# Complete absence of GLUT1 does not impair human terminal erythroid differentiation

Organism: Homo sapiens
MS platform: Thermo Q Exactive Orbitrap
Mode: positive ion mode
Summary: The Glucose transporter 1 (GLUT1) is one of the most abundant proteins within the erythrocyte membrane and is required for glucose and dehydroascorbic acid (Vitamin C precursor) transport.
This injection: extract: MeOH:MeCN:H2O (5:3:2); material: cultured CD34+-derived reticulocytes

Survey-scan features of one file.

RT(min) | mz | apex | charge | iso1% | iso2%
0.53 | 225.2047 | 3.0e5 | 1 | 10 | -
0.53 | 85.0892 | 4.8e6 | 1 | 1 | -
0.53 | 93.6024 | 3.2e6 | 1 | 1 | -
0.53 | 71.0738 | 1.2e6 | - | - | -
0.53 | 102.1156 | 9.9e5 | - | - | -
0.53 | 85.5909 | 5.6e5 | - | - | -
0.53 | 94.1041 | 3.8e5 | - | - | -
0.53 | 79.5870 | 3.5e5 | - | - | -
0.54 | 112.1123 | 4.0e6 | 1 | 8 | -
0.55 | 72.0816 | 7.1e5 | 1 | 6 | -
0.56 | 82.5377 | 7.3e6 | 1 | 1 | -
0.56 | 73.5326 | 6.1e6 | 1 | 1 | -
0.56 | 110.0090 | 5.9e6 | 1 | 3 | 15
0.56 | 128.0193 | 3.6e6 | 1 | 4 | 15
0.56 | 71.0299 | 3.2e6 | 1 | 1 | -
0.56 | 82.0144 | 2.6e6 | 1 | 2 | 15
0.56 | 168.4443 | 2.4e6 | 3 | 22 | -
0.56 | 151.0351 | 2.0e6 | 1 | 4 | 15
0.56 | 94.0456 | 1.3e6 | - | - | -
0.56 | 252.1626 | 1.3e6 | 2 | 26 | -
0.56 | 83.5365 | 1.1e6 | - | - | -
0.56 | 100.0248 | 1.0e6 | 1 | 11 | 13
0.56 | 83.0381 | 9.5e5 | - | - | -
0.56 | 74.5314 | 9.5e5 | - | - | -
0.56 | 111.0098 | 7.5e5 | 1 | 6 | -
0.56 | 74.0330 | 7.3e5 | - | - | -
0.56 | 123.0405 | 5.4e5 | 1 | 13 | 14
0.56 | 72.0287 | 5.0e5 | - | - | -
0.56 | 126.5947 | 4.9e5 | - | - | -
0.56 | 83.0394 | 4.8e5 | - | - | -
0.56 | 71.5304 | 4.5e5 | - | - | -
0.56 | 74.0342 | 4.2e5 | - | - | -
0.56 | 149.5972 | 3.4e5 | - | - | -
0.56 | 83.0153 | 3.4e5 | - | - | -
0.56 | 152.0359 | 2.8e5 | - | - | -
0.56 | 223.9886 | 2.8e5 | 1 | 24 | 25
0.57 | 131.1179 | 1.6e6 | 1 | 6 | -
0.57 | 84.0814 | 7.8e5 | 1 | 6 | 5
0.58 | 203.2227 | 2.5e7 | 1 | 11 | 1
0.58 | 129.1386 | 6.2e6 | 1 | 7 | -
0.58 | 215.2228 | 1.6e6 | 1 | 11 | -
0.58 | 147.1126 | 7.7e5 | 1 | 6 | -
0.58 | 272.9438 | 6.6e5 | - | - | -
0.58 | 130.0862 | 6.4e5 | - | - | -
0.58 | 288.9175 | 5.0e5 | - | - | -
0.58 | 204.9567 | 3.3e5 | - | - | -
0.58 | 204.2200 | 3.1e5 | - | - | -
0.58 | 424.8923 | 2.7e5 | - | - | -
0.58 | 146.1650 | 8.5e6 | 1 | 8 | -
0.58 | 245.2332 | 4.7e5 | 1 | 11 | -
0.59 | 226.9511 | 1.3e7 | 1 | 4 | 1
0.59 | 90.9772 | 1.2e7 | 1 | 1 | -
0.59 | 158.9639 | 5.7e6 | - | - | -
0.59 | 446.8868 | 3.0e6 | 1 | 6 | -
0.59 | 514.8743 | 1.4e6 | 1 | 7 | 7
0.59 | 362.9255 | 1.4e6 | - | - | -
0.59 | 430.9130 | 1.3e6 | 1 | 5 | -
0.59 | 666.8224 | 1.3e6 | 1 | 9 | 13
0.59 | 582.8615 | 1.2e6 | 1 | 10 | 8
0.59 | 734.8096 | 1.1e6 | 1 | 14 | 18
0.59 | 682.7964 | 1.0e6 | 1 | 12 | 26
0.59 | 750.7836 | 1.0e6 | 1 | 16 | 23
0.59 | 650.8485 | 9.5e5 | 1 | 9 | 8
0.59 | 802.7968 | 8.9e5 | 1 | 16 | 18
0.59 | 818.7708 | 8.4e5 | 1 | 19 | 23
0.59 | 718.8358 | 8.3e5 | 1 | 11 | -
0.59 | 498.9001 | 7.1e5 | - | - | -
0.59 | 786.8230 | 5.9e5 | 1 | 18 | -
0.59 | 886.7582 | 5.7e5 | 1 | 25 | 26
0.59 | 870.7843 | 5.7e5 | - | - | -
0.59 | 566.8876 | 5.0e5 | - | - | -
0.59 | 294.9384 | 4.7e5 | - | - | -
0.59 | 702.8619 | 3.8e5 | - | - | -
0.59 | 854.8103 | 3.8e5 | - | - | -
0.59 | 634.8745 | 3.8e5 | - | - | -
0.59 | 938.7714 | 3.4e5 | - | - | -
0.59 | 242.9251 | 1.9e7 | 1 | 3 | 8
0.59 | 258.8989 | 1.6e7 | 1 | 3 | 15
0.59 | 274.8727 | 9.9e6 | 1 | 3 | 21
0.59 | 106.9509 | 6.1e6 | 1 | 1 | 9
0.59 | 174.9378 | 4.3e6 | 1 | 3 | 7
0.59 | 394.8735 | 3.4e6 | - | - | -
0.59 | 462.8607 | 3.2e6 | 1 | 7 | 14
0.59 | 378.8995 | 3.1e6 | 1 | 6 | -
0.59 | 478.8347 | 2.5e6 | - | - | -
0.59 | 410.8473 | 2.2e6 | 1 | 7 | 23
0.59 | 326.8861 | 1.9e6 | 1 | 4 | 15
0.59 | 189.1595 | 1.9e6 | 1 | 9 | -
0.59 | 530.8482 | 1.6e6 | 1 | 7 | 14
0.59 | 598.8353 | 1.4e6 | 1 | 10 | 14
0.59 | 310.9122 | 1.4e6 | - | - | -
0.59 | 342.8601 | 1.3e6 | - | - | -
0.59 | 546.8220 | 1.1e6 | - | - | -
0.59 | 494.8085 | 1.1e6 | - | - | -
0.59 | 614.8092 | 1.0e6 | 1 | 11 | -
0.59 | 426.8211 | 7.5e5 | - | - | -
0.59 | 766.7574 | 6.0e5 | 1 | 24 | 29
0.59 | 630.7831 | 6.0e5 | - | - | -
0.59 | 698.7703 | 6.0e5 | - | - | -
0.59 | 562.7959 | 5.9e5 | - | - | -
0.59 | 834.7447 | 5.9e5 | 1 | 21 | 26
0.59 | 480.8326 | 5.2e5 | - | - | -
0.59 | 396.8711 | 4.7e5 | - | - | -
0.59 | 902.7320 | 4.2e5 | 1 | 23 | 37
0.59 | 358.8337 | 3.3e5 | - | - | -
0.59 | 782.7317 | 3.0e5 | - | - | -
0.59 | 850.7191 | 3.0e5 | - | - | -
0.59 | 548.8203 | 2.8e5 | - | - | -
0.59 | 646.7578 | 2.6e5 | - | - | -
0.60 | 122.9246 | 2.5e7 | 1 | 1 | 15
0.60 | 190.9116 | 4.4e6 | 1 | 3 | 14
0.60 | 206.8856 | 2.0e6 | - | - | -
0.60 | 290.8466 | 1.4e6 | - | - | -
0.60 | 208.8838 | 4.4e5 | - | - | -
0.60 | 292.8447 | 3.9e5 | - | - | -
0.60 | 570.9928 | 3.7e5 | - | - | -
0.60 | 586.9665 | 3.0e5 | - | - | -
0.60 | 638.9798 | 3.0e5 | - | - | -
0.60 | 654.9538 | 2.9e5 | - | - | -
0.61 | 248.8703 | 4.1e6 | - | - | -
0.61 | 264.8441 | 3.9e6 | - | - | -
0.61 | 232.8964 | 3.2e6 | - | - | -
0.61 | 367.0307 | 2.8e6 | - | - | -
0.61 | 351.0567 | 2.4e6 | - | - | -
0.61 | 383.0045 | 2.1e6 | - | - | -
0.61 | 266.8416 | 1.9e6 | - | - | -
0.61 | 250.8676 | 1.8e6 | - | - | -
0.61 | 435.0180 | 1.6e6 | - | - | -
0.61 | 450.9919 | 1.3e6 | - | - | -
0.61 | 216.9225 | 1.3e6 | - | - | -
0.61 | 419.0440 | 8.9e5 | - | - | -
0.61 | 123.5944 | 7.7e5 | 3 | 30 | -
0.61 | 135.9771 | 6.1e5 | - | - | -
0.61 | 503.0052 | 5.5e5 | - | - | -
0.61 | 518.9795 | 5.4e5 | - | - | -
0.61 | 120.0034 | 4.9e5 | - | - | -
0.61 | 151.9510 | 4.7e5 | - | - | -
0.61 | 271.9514 | 3.9e5 | - | - | -
0.61 | 487.0315 | 3.6e5 | - | - | -
0.61 | 287.9255 | 3.2e5 | - | - | -
0.61 | 229.1544 | 3.1e5 | - | - | -
0.61 | 261.0875 | 5.7e7 | 1 | 8 | 4
0.61 | 299.0433 | 5.3e7 | 1 | 8 | 10
0.61 | 283.0694 | 2.2e7 | 1 | 8 | 4
0.61 | 315.0172 | 1.8e7 | 1 | 8 | 15
0.61 | 112.8960 | 1.2e7 | - | - | -
0.61 | 114.8930 | 3.6e6 | - | - | -
0.61 | 559.1238 | 3.0e6 | 1 | 17 | 16
0.61 | 575.0977 | 1.7e6 | 1 | 18 | 20
0.61 | 543.1499 | 1.4e6 | 1 | 21 | -
0.61 | 280.0916 | 1.4e6 | - | - | -
0.61 | 296.0656 | 1.3e6 | - | - | -
0.61 | 268.1627 | 7.1e5 | - | - | -
0.61 | 116.8911 | 5.6e5 | - | - | -
0.61 | 591.0715 | 4.4e5 | - | - | -
0.61 | 232.0580 | 4.2e5 | - | - | -
0.61 | 601.1080 | 3.6e5 | - | - | -
0.61 | 192.9985 | 2.7e5 | - | - | -
0.62 | 239.1056 | 1.2e8 | 1 | 9 | 4
0.62 | 277.0613 | 1.1e8 | 1 | 8 | 9
0.62 | 499.1860 | 4.5e6 | 1 | 15 | 8
0.62 | 357.0019 | 2.1e6 | 1 | 11 | 46
0.62 | 169.0582 | 2.1e6 | - | - | -
0.62 | 521.1681 | 1.7e6 | 1 | 18 | 9
0.62 | 537.1420 | 1.5e6 | 1 | 13 | 14
0.62 | 372.9758 | 1.5e6 | - | - | -
0.62 | 341.0281 | 1.3e6 | 1 | 10 | 39
0.62 | 191.0401 | 1.1e6 | - | - | -
0.62 | 246.1810 | 1.1e6 | 1 | 12 | -
0.62 | 156.0767 | 9.5e5 | - | - | -
0.62 | 76.0401 | 9.4e5 | - | - | -
0.62 | 179.1283 | 7.7e5 | - | - | -
0.62 | 374.9730 | 7.7e5 | - | - | -
0.62 | 240.1039 | 7.6e5 | - | - | -
0.62 | 151.0477 | 5.1e5 | - | - | -
0.62 | 176.0916 | 5.0e5 | - | - | -
0.62 | 222.9880 | 4.7e5 | - | - | -
0.62 | 617.0822 | 4.6e5 | - | - | -
0.62 | 265.1115 | 4.5e5 | - | - | -
0.62 | 122.0715 | 4.2e5 | - | - | -
0.62 | 194.1022 | 3.8e5 | - | - | -
0.62 | 281.0554 | 3.4e5 | - | - | -
0.62 | 633.0558 | 3.4e5 | - | - | -
0.62 | 388.9497 | 3.3e5 | - | - | -
0.62 | 155.0426 | 3.0e5 | - | - | -
0.62 | 134.0188 | 2.8e5 | - | - | -
0.62 | 759.2662 | 2.7e5 | - | - | -
0.62 | 104.1074 | 1.4e7 | 1 | 5 | -
0.62 | 477.2041 | 1.0e7 | 1 | 19 | 7
0.62 | 130.0499 | 8.3e6 | 1 | 6 | -
0.62 | 147.0763 | 7.8e6 | 1 | 5 | -
0.62 | 90.0556 | 5.8e6 | 1 | 4 | -
0.62 | 96.9223 | 4.5e6 | - | - | -
0.62 | 185.0322 | 4.1e6 | 1 | 5 | -
0.62 | 515.1601 | 2.8e6 | 1 | 21 | 13
0.62 | 80.9486 | 2.8e6 | - | - | -
0.62 | 258.1098 | 2.4e6 | 1 | 9 | -
0.62 | 74.0972 | 1.7e6 | - | - | -
0.62 | 98.9192 | 1.6e6 | - | - | -
0.62 | 207.0140 | 1.4e6 | - | - | -
